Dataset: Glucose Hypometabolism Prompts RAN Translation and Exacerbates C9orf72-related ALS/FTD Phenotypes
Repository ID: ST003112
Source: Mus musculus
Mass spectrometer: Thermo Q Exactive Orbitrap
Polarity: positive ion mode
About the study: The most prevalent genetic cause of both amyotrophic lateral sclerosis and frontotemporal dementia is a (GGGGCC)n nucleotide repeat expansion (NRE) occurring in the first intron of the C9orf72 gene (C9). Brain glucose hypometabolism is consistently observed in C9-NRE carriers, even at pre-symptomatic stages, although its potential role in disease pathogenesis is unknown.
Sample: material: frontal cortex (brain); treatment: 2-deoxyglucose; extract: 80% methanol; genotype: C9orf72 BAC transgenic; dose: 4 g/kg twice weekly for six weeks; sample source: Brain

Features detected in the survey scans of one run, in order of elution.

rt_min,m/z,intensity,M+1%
15.84,174.148,4.1e4,-
15.95,127.097,1.8e5,-
15.95,173.103,8.1e4,-
15.97,341.002,8.0e4,-
15.97,358.029,6.5e4,-
16.01,434.139,4.3e4,-
16.03,456.121,4.1e4,-
16.06,406.145,4.6e4,-
16.10,116.082,3.0e5,-
16.12,114.055,8.7e4,-
16.12,128.081,7.9e4,-
16.17,598.066,4.1e4,-
16.21,212.149,6.9e4,-
16.45,153.102,4.0e4,-
16.47,124.039,1.1e5,-
16.47,136.075,9.8e4,-
16.50,142.948,1.4e5,-
16.50,220.925,5.1e4,-
16.50,262.981,4.2e4,-
16.65,164.930,9.9e4,-
16.70,158.165,4.0e4,-
16.72,90.091,2.4e5,-
16.72,88.112,1.3e5,-
16.76,128.953,4.4e5,-
16.76,222.004,6.8e4,-
16.76,186.995,4.2e4,-
16.76,146.018,4.0e4,-
16.94,183.974,5.5e4,-
16.96,104.992,8.6e4,-
16.96,127.058,4.2e4,-
17.05,168.946,6.8e4,-
17.05,146.165,5.4e4,-
17.05,163.140,4.2e4,-
17.10,144.927,6.3e4,-
17.14,185.114,8.1e4,-
17.14,393.296,7.7e4,28
17.25,298.943,5.4e4,-
17.28,126.055,4.6e5,-
17.34,153.066,4.8e4,-
17.37,203.060,1.1e5,-
17.39,109.076,6.4e4,-
17.39,264.011,5.8e4,-
17.41,74.060,3.3e5,5
17.41,96.044,2.5e5,-
17.41,258.021,4.2e4,-
17.43,227.060,2.6e5,10
17.43,162.034,6.1e4,-
17.43,163.127,4.1e4,-
17.45,100.075,2.2e5,7
17.45,198.000,6.7e4,-
17.48,88.075,3.3e5,-
17.48,168.123,2.8e5,-
17.48,135.101,4.9e4,-
17.50,322.076,3.6e5,13
17.50,344.058,1.2e5,13
17.50,222.000,6.5e4,-
17.50,351.936,4.1e4,-
17.52,156.138,8.2e4,-
23.44,163.132,2.3e5,-
23.44,180.159,6.4e4,-
25.71,371.314,4.1e4,-
25.85,104.992,1.8e5,-
25.91,180.159,1.3e5,9
25.91,154.158,4.9e4,-
25.91,113.132,4.4e4,-
27.29,180.159,3.9e4,-
27.66,163.132,2.0e5,-
27.77,212.094,6.4e4,-
27.77,158.153,4.4e4,-
28.71,123.079,4.5e5,-
28.87,163.132,1.0e5,-
29.28,154.158,5.4e5,-
29.28,161.082,3.9e5,-
29.28,180.159,1.4e5,-
29.67,124.086,4.5e5,-
29.69,149.082,2.9e5,-
29.69,164.118,1.5e5,-
29.88,149.082,3.7e5,-
